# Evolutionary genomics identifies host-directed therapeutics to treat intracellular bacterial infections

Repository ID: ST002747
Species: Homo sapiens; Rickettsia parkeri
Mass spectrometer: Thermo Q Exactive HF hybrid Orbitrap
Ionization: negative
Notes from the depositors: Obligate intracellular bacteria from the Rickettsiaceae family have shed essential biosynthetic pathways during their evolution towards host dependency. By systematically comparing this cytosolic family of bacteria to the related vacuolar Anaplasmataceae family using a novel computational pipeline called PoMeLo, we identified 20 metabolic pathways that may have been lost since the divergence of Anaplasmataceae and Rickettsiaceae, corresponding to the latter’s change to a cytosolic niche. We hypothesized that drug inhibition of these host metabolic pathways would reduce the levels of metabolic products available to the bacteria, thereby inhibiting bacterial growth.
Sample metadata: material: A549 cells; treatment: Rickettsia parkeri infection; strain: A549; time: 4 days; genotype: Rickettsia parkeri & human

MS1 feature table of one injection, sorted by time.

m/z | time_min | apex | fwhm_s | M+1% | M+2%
530.302 | 5.41 | 3.1e5 | 4 | 22 | 32
91.019 | 5.41 | 2.1e5 | 8 | - | -
188.984 | 5.41 | 1.9e5 | 3 | - | -
60.038 | 5.41 | 1.6e5 | 3 | - | -
582.342 | 5.41 | 1.6e5 | 3 | 31 | -
189.024 | 5.41 | 1.2e5 | 7 | - | -
479.298 | 5.41 | 1.2e5 | 7 | - | -
360.239 | 5.41 | 9.8e4 | 4 | - | -
552.367 | 5.42 | 4.3e5 | 4 | 32 | -
684.367 | 5.42 | 1.7e5 | 3 | 35 | -
90.988 | 5.43 | 2.5e5 | 7 | - | -
303.027 | 5.44 | 4.0e5 | 9 | 12 | -
143.046 | 5.45 | 4.1e5 | 9 | - | -
111.056 | 5.45 | 2.2e5 | 8 | - | -
315.896 | 5.45 | 1.3e5 | 6 | - | -
190.032 | 5.45 | 1.1e5 | 6 | - | -
287.011 | 5.45 | 9.7e4 | 9 | - | -
61.988 | 5.45 | 1.0e6 | 4 | - | -
225.011 | 5.45 | 9.7e5 | 8 | 7 | 38
252.030 | 5.45 | 5.0e5 | 8 | 7 | -
91.020 | 5.45 | 2.5e5 | 4 | - | -
401.057 | 5.45 | 1.0e5 | 5 | - | -
568.363 | 5.46 | 2.4e5 | 3 | 30 | -
241.072 | 5.47 | 2.4e5 | 6 | 33 | -
257.021 | 5.47 | 2.2e5 | 9 | - | -
573.391 | 5.48 | 3.7e5 | 3 | 29 | -
288.959 | 5.48 | 3.2e5 | 10 | - | -
313.899 | 5.48 | 2.2e5 | 6 | - | -
483.152 | 5.48 | 2.0e5 | 5 | - | -
314.907 | 5.48 | 2.0e5 | 7 | - | -
329.962 | 5.48 | 1.5e5 | 8 | - | -
516.323 | 5.48 | 1.5e5 | 3 | 33 | 29
512.299 | 5.49 | 5.3e5 | 4 | 27 | 6
483.273 | 5.49 | 1.9e5 | 3 | 25 | -
278.930 | 5.49 | 1.6e5 | 9 | - | -
316.904 | 5.49 | 1.6e5 | 8 | - | -
246.993 | 5.50 | 1.3e5 | 8 | - | -
151.026 | 5.52 | 6.2e5 | 1 | - | -
540.331 | 5.53 | 1.0e6 | 3 | 28 | 7
552.367 | 5.53 | 1.2e5 | 2 | - | -
